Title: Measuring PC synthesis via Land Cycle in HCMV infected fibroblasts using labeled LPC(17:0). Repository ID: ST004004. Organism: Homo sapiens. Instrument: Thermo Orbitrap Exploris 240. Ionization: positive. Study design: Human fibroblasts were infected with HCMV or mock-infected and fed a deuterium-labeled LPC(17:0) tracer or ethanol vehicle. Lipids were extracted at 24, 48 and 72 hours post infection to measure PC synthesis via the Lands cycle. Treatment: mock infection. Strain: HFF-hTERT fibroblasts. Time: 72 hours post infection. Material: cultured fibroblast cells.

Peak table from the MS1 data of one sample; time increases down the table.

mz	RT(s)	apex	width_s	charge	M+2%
764.728	732	1.7e5	6	1	-
940.717	732	1.2e5	6	-	-
913.698	732	8.4e4	5	-	-
796.738	732	6.1e4	6	-	-
1317.219	732	7.9e5	3	1	-
888.800	732	6.3e5	8	1	20
906.847	732	5.8e5	7	1	-
577.519	732	5.2e5	10	1	-
680.633	732	4.3e5	5	1	13
1037.849	732	2.1e5	5	1	-
1309.249	732	1.3e5	3	1	-
938.815	732	1.3e5	11	1	-
1311.177	732	1.0e5	3	-	-
718.530	732	7.6e4	25	-	-
906.810	732	7.3e4	7	-	-
601.486	732	7.0e4	30	-	-
617.466	732	6.0e4	34	-	-
684.665	733	7.1e5	5	1	-
1891.786	733	6.9e5	3	1	-
663.547	733	5.0e5	5	1	-
1351.297	733	5.0e5	4	1	63
1288.132	733	2.8e5	5	1	52
669.628	733	2.7e5	2	-	-
880.846	733	2.7e5	5	1	-
698.680	733	2.5e5	4	1	-
923.727	733	2.4e5	6	1	-
715.560	733	1.9e5	5	-	-
1337.280	733	1.2e5	4	-	-
462.266	733	6.7e4	19	-	-
1343.234	734	2.9e5	4	1	35
994.938	734	1.3e5	3	-	-
908.878	734	1.3e5	4	1	-
221.117	734	1.1e5	32	-	-
415.212	734	8.6e4	15	-	-
277.180	734	6.7e4	37	-	-
678.363	734	6.4e4	9	-	-
1348.189	735	2.6e5	4	1	-
788.727	735	1.6e5	7	1	-
739.578	735	1.3e5	4	-	-
977.835	735	8.5e4	13	-	-
516.332	735	7.3e4	43	-	-
1922.757	736	2.5e5	3	1	-
1506.342	736	2.1e5	5	1	-
1721.466	736	1.7e5	3	1	-
429.089	736	6.6e4	19	-	-
228.232	736	6.1e4	10	-	-
897.729	737	4.5e5	8	1	-
903.811	737	4.4e5	3	-	-
1948.770	737	2.7e5	5	1	-
1370.253	737	2.0e5	4	-	-
949.743	737	1.4e5	7	1	-
1276.194	737	1.1e5	3	-	-
735.559	737	2.1e5	5	-	-
809.563	737	1.8e5	5	-	-
687.199	737	1.4e5	43	-	-
939.714	737	1.3e5	4	-	-
366.373	737	1.0e5	51	-	-
713.648	737	9.9e4	8	-	-
1035.913	737	9.2e4	5	-	-
349.295	737	5.9e4	27	-	-
950.816	738	6.5e5	5	1	-
651.607	738	4.0e5	4	1	-
287.273	738	3.1e5	4	-	-
259.242	738	2.5e5	5	-	-
233.226	738	1.8e5	4	-	-
680.479	738	1.7e5	7	1	-
1392.177	738	1.7e5	3	1	-
229.195	738	1.3e5	7	-	-
341.269	738	1.2e5	17	-	-
203.179	738	1.2e5	9	-	-
976.831	738	1.2e5	15	-	-
492.426	738	1.1e5	16	-	-
247.242	738	1.1e5	7	-	-
769.673	738	8.5e4	35	-	-
648.462	738	7.9e4	50	-	-
1403.328	739	6.4e5	3	1	62
741.576	739	6.3e5	6	1	-
1532.357	739	4.7e5	6	1	56
906.862	739	4.3e5	6	1	-
243.211	739	4.0e5	5	-	-
682.649	739	3.4e5	6	1	-
758.566	739	2.8e5	7	1	-
257.226	739	2.5e5	8	-	-
279.159	739	2.3e5	33	-	-
273.258	739	2.1e5	4	-	-
934.894	739	2.0e5	4	-	-
803.546	739	2.0e5	5	1	-
731.547	739	1.9e5	6	-	-
215.179	739	1.9e5	5	-	-
1346.250	739	1.7e5	6	-	-
419.316	739	1.6e5	674	-	-
732.552	739	1.6e5	14	-	-
724.659	739	1.5e5	4	1	-
386.378	739	1.5e5	4	-	-
313.289	739	1.3e5	7	-	-
279.093	739	1.2e5	19	-	-
531.462	739	1.2e5	20	-	-
1058.910	739	1.2e5	5	-	-
355.070	739	9.1e4	23	-	-
955.771	739	8.9e4	5	-	-
